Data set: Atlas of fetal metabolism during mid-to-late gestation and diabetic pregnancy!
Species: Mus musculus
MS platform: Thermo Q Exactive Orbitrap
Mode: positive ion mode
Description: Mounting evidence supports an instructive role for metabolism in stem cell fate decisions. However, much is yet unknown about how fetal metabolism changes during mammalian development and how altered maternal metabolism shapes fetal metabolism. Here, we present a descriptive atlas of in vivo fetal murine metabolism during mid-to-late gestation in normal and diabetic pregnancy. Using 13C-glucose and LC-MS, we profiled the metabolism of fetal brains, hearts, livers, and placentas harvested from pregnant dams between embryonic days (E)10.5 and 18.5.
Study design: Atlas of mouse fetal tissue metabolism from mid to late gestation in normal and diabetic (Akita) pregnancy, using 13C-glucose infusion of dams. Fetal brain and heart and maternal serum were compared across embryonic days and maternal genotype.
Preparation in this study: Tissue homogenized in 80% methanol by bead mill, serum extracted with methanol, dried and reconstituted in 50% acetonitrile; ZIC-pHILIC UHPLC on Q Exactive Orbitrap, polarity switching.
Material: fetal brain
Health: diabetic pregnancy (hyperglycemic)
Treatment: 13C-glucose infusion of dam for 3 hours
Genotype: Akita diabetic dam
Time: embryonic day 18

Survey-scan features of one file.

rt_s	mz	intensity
682	205.118	5.7e3
682	300.983	5.7e3
682	617.947	5.2e3
682	153.091	4.7e3
682	161.092	4.6e3
686	212.091	1.1e5
686	142.948	7.0e4
686	358.029	5.9e4
686	362.984	4.5e4
686	183.110	3.3e4
686	223.954	1.9e4
686	162.125	1.7e4
686	205.092	1.3e4
686	260.010	1.0e4
686	96.958	9.5e3
686	222.920	7.8e3
686	239.932	7.6e3
686	223.090	6.9e3
686	170.129	6.2e3
686	185.990	5.8e3
686	252.134	5.0e3
689	177.102	6.2e4
689	161.074	2.0e4
689	143.048	8.6e3
689	128.107	6.2e3
689	220.133	4.9e3
689	104.067	4.3e3
693	598.067	8.3e4
693	160.076	5.0e4
693	603.024	2.3e4
693	405.009	1.5e4
693	422.035	7.6e3
693	136.076	4.6e3
696	239.964	7.5e3
696	643.942	7.4e3
696	122.060	6.4e3
696	250.180	5.4e3
696	117.139	4.8e3
696	104.075	4.8e3
700	523.997	1.2e5
700	563.976	3.7e4
700	212.010	3.5e4
700	261.120	2.6e4
700	499.079	2.5e4
700	217.950	2.4e4
700	562.992	2.2e4
700	160.108	2.0e4
700	586.993	1.9e4
700	545.979	1.9e4
700	242.999	1.6e4
700	581.003	1.5e4
700	203.150	1.3e4
700	567.945	9.3e3
700	198.001	8.9e3
700	118.121	8.2e3
700	561.943	7.5e3
700	665.925	6.6e3
700	262.906	5.3e3
700	310.086	5.2e3
703	137.984	3.0e4
703	275.090	1.9e4
703	209.069	1.9e4
703	203.956	1.4e4
703	585.958	1.3e4
703	313.000	7.7e3
703	290.034	7.6e3
703	177.993	7.1e3
703	274.176	5.9e3
703	396.915	5.1e3
707	122.006	4.0e4
707	193.095	3.8e4
707	128.954	3.3e4
707	120.972	2.6e4
707	186.944	2.1e4
707	163.033	1.8e4
707	144.927	1.7e4
707	162.929	1.7e4
707	274.056	1.5e4
707	203.052	1.4e4
707	197.008	1.3e4
707	202.921	1.3e4
707	168.946	1.2e4
707	291.068	1.2e4
707	180.062	1.2e4
707	202.068	1.0e4
707	545.963	9.7e3
707	244.033	9.0e3
707	221.017	8.6e3
707	212.033	6.2e3
707	225.020	6.2e3
707	195.974	6.0e3
707	346.981	5.5e3
707	240.998	5.0e3
710	256.058	1.6e4
710	297.960	8.2e3
710	273.959	6.9e3
710	405.198	6.1e3
710	250.994	6.0e3
710	375.937	4.9e3
714	139.018	1.3e5
714	325.160	8.2e4
714	257.153	7.5e4
714	84.080	2.1e4
714	347.141	1.8e4
714	157.028	9.6e3
714	618.072	7.3e3
717	257.180	2.2e5
717	260.171	3.9e4
717	266.078	3.8e4
717	254.170	3.7e4
717	231.069	3.0e4
717	267.059	2.9e4
717	256.176	2.5e4
717	249.067	2.4e4
717	692.072	1.7e4
717	289.040	1.6e4
717	233.149	1.5e4
717	332.185	1.4e4
717	670.102	1.3e4
717	283.036	9.6e3
721	147.159	2.1e5
721	147.106	1.8e5
721	255.097	8.8e4
721	251.135	8.7e4
721	209.074	7.5e4
721	289.053	3.4e4
721	247.178	2.5e4
721	363.045	2.1e4
721	345.048	1.8e4
721	225.052	1.8e4
721	246.224	1.8e4
721	462.247	1.7e4
721	377.161	1.7e4
721	173.081	1.4e4
721	288.131	1.3e4
721	211.072	1.3e4
721	268.163	1.2e4
721	246.282	1.2e4
721	380.170	1.2e4
721	251.054	1.1e4
721	220.182	8.6e3
724	212.126	9.2e4
724	226.086	6.5e4
724	267.112	6.3e4
724	229.154	4.9e4
724	317.218	4.8e4
724	340.189	4.7e4
724	147.086	3.2e4
724	353.146	2.6e4
724	148.135	2.5e4
724	380.181	2.1e4
724	423.182	2.1e4
724	285.069	1.6e4
724	358.271	1.4e4
724	457.140	1.2e4
724	114.055	1.1e4
724	201.159	8.6e3
724	113.060	8.0e3
727	185.068	2.0e5
727	315.187	1.9e5
727	84.081	1.8e5
727	337.181	1.7e5
727	461.292	1.1e5
727	210.108	9.3e4
727	477.270	7.6e4
727	123.594	7.5e4
727	331.164	7.2e4
727	359.163	7.2e4
727	337.169	6.7e4
727	413.163	6.6e4
727	483.273	5.6e4
727	267.071	5.4e4
727	207.050	4.5e4
727	607.397	4.3e4
727	629.380	4.1e4
727	559.269	3.5e4
727	581.251	3.2e4
727	651.361	2.9e4
727	623.375	2.7e4
727	112.076	2.7e4
727	645.357	2.6e4
727	204.134	2.5e4
727	207.092	2.5e4
727	435.158	2.5e4
727	435.145	2.2e4
727	499.251	2.2e4
727	402.163	2.0e4
727	413.176	1.9e4
727	246.140	1.8e4
727	621.819	1.7e4
727	429.141	1.6e4
727	475.169	1.5e4
727	253.132	1.5e4
727	228.118	1.4e4
727	170.092	1.2e4
727	112.051	1.1e4
727	354.284	7.8e3
731	129.102	1.3e5
731	147.088	1.2e5
731	147.136	1.2e5
